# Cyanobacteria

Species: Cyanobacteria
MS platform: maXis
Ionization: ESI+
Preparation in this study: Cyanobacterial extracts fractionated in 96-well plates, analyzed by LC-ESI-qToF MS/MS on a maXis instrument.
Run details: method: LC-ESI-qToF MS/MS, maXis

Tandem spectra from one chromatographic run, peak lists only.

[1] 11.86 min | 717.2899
158.964 8.36%
226.951 20.31%
305.093 100.00%
306.098 10.79%
307.082 7.09%
387.289 6.88%
429.079 7.20%
498.908 8.47%
566.898 7.62%
717.290 16.61%

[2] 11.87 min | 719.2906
226.950 28.44%
305.093 100.00%
306.094 30.05%
429.075 11.22%
430.909 14.60%
447.902 15.10%
685.434 34.08%
686.447 25.32%
717.297 19.91%
719.296 25.83%

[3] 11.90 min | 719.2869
226.950 22.99%
305.093 100.00%
306.097 19.43%
307.091 8.97%
430.914 10.66%
446.888 6.11%
447.895 10.47%
465.043 6.73%
467.047 9.59%
719.296 12.08%

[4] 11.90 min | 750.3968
226.951 20.83%
685.432 29.32%
686.430 14.87%
709.379 100.00%
710.385 35.69%
711.375 47.88%
712.379 21.81%
713.381 15.01%
746.847 17.99%
747.851 21.67%

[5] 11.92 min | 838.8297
158.964 22.56%
226.951 100.00%
362.927 13.22%
430.912 24.22%
498.904 15.78%
566.888 33.54%
567.888 9.11%
634.872 14.66%
702.877 22.45%
770.856 7.67%

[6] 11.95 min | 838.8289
158.964 9.39%
226.950 100.00%
296.948 9.29%
362.925 19.98%
430.911 24.08%
498.896 10.80%
566.890 28.30%
634.882 20.95%
702.865 23.44%
703.878 8.21%

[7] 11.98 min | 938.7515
158.960 19.92%
226.950 100.00%
249.078 10.73%
294.943 26.83%
362.925 33.33%
430.915 14.17%
498.906 14.75%
566.892 13.99%
634.880 16.28%
760.824 12.45%

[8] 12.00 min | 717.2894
226.951 33.01%
305.091 100.00%
306.094 20.50%
362.929 11.57%
378.894 10.82%
447.902 11.57%
448.036 10.63%
466.531 12.90%
515.890 12.34%
713.557 13.28%

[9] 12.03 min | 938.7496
141.046 9.34%
226.951 100.00%
228.949 14.47%
311.301 9.88%
357.404 10.94%
362.930 16.05%
430.912 14.82%
498.912 9.52%
634.867 14.64%
770.860 14.11%

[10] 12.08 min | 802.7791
146.117 16.17%
158.963 19.86%
226.951 100.00%
362.925 21.79%
430.911 35.86%
498.902 17.40%
566.885 12.48%
702.857 10.37%
798.691 10.37%
799.673 9.84%

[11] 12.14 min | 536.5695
204.903 4.82%
226.951 6.99%
242.938 5.51%
271.309 4.82%
271.978 5.02%
282.314 6.99%
284.295 6.20%
534.352 7.09%
534.562 6.20%
536.574 100.00%

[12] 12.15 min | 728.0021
183.070 3.62%
226.954 9.67%
294.935 3.73%
362.921 3.50%
594.816 3.67%
685.436 100.00%
686.437 53.42%
687.438 16.78%
725.424 4.30%
728.008 9.16%

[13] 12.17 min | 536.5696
130.122 7.01%
284.292 26.15%
336.919 6.67%
494.526 6.23%
520.541 6.01%
520.581 7.12%
533.540 8.34%
534.341 6.90%
534.558 7.34%
536.574 100.00%

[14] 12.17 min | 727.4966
159.007 2.66%
226.948 8.54%
362.931 3.44%
685.431 100.00%
686.434 51.46%
686.525 3.54%
687.440 7.45%
688.437 3.34%
725.057 2.81%
727.495 10.78%

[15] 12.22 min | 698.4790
158.963 23.19%
226.950 100.00%
294.945 28.27%
362.920 42.04%
430.914 71.58%
498.900 34.79%
566.886 25.00%
634.877 30.98%
696.650 15.76%
698.484 22.64%

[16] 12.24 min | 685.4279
158.962 1.89%
179.072 1.48%
200.954 1.48%
226.952 4.02%
267.250 1.45%
318.672 1.39%
497.263 1.39%
608.867 1.39%
683.422 1.70%
685.436 100.00%

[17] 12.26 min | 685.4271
158.963 2.09%
226.951 2.18%
243.929 1.87%
320.860 1.74%
362.928 2.65%
430.915 1.93%
433.790 1.71%
664.463 1.77%
683.428 4.17%
685.436 100.00%

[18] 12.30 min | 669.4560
158.965 34.89%
226.952 100.00%
227.949 13.31%
283.309 11.15%
294.936 12.41%
362.924 37.40%
366.895 14.93%
430.914 32.37%
498.906 9.53%
666.863 12.23%

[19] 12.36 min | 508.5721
184.062 27.12%
226.979 44.14%
254.314 28.19%
256.295 100.00%
284.325 55.86%
288.169 26.60%
303.060 27.12%
371.198 44.69%
441.347 29.26%
443.076 26.60%

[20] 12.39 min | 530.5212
226.979 100.00%
256.136 16.15%
256.987 17.18%
312.962 15.81%
331.215 15.47%
484.039 15.12%
510.973 18.90%
527.909 20.28%
528.531 18.90%
528.615 51.89%

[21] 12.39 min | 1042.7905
158.984 23.94%
226.977 100.00%
294.971 20.08%
362.968 56.54%
430.962 44.80%
770.940 37.45%
838.937 17.57%
906.941 19.89%
974.931 19.89%
1008.937 13.71%

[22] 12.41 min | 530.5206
104.891 2.39%
158.963 7.89%
226.950 34.16%
232.131 2.81%
288.747 2.35%
294.941 3.15%
362.926 10.57%
430.912 4.36%
446.171 2.18%
530.529 100.00%

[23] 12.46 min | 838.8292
158.964 12.19%
226.952 100.00%
362.928 20.70%
363.930 8.07%
430.913 27.98%
498.902 19.38%
566.892 36.13%
634.876 13.60%
702.862 29.74%
770.862 8.25%

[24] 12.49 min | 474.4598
135.003 7.79%
158.972 8.35%
226.953 8.16%
227.959 8.53%
341.121 8.91%
438.298 10.76%
471.327 14.47%
472.258 8.35%
472.497 11.87%
474.463 100.00%

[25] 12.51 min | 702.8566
158.962 25.32%
226.948 72.41%
362.923 31.62%
430.909 100.00%
431.910 11.62%
498.898 27.76%
499.900 7.32%
566.884 15.76%
634.868 9.39%
702.851 8.83%

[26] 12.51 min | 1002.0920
121.070 6.37%
226.948 30.47%
294.933 7.05%
362.920 9.60%
385.305 5.68%
467.531 7.54%
494.561 100.00%
495.564 38.31%
496.563 11.56%
903.382 6.07%

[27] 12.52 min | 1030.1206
216.919 8.73%
226.947 28.61%
430.919 10.02%
498.902 12.16%
522.591 100.00%
522.682 10.44%
523.590 71.97%
524.593 23.32%
760.809 10.02%
1027.819 11.30%

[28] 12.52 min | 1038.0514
226.949 59.72%
294.934 24.04%
362.921 32.35%
430.909 52.15%
522.593 29.96%
530.521 100.00%
531.524 55.62%
770.845 37.16%
906.816 24.40%
1038.050 19.23%
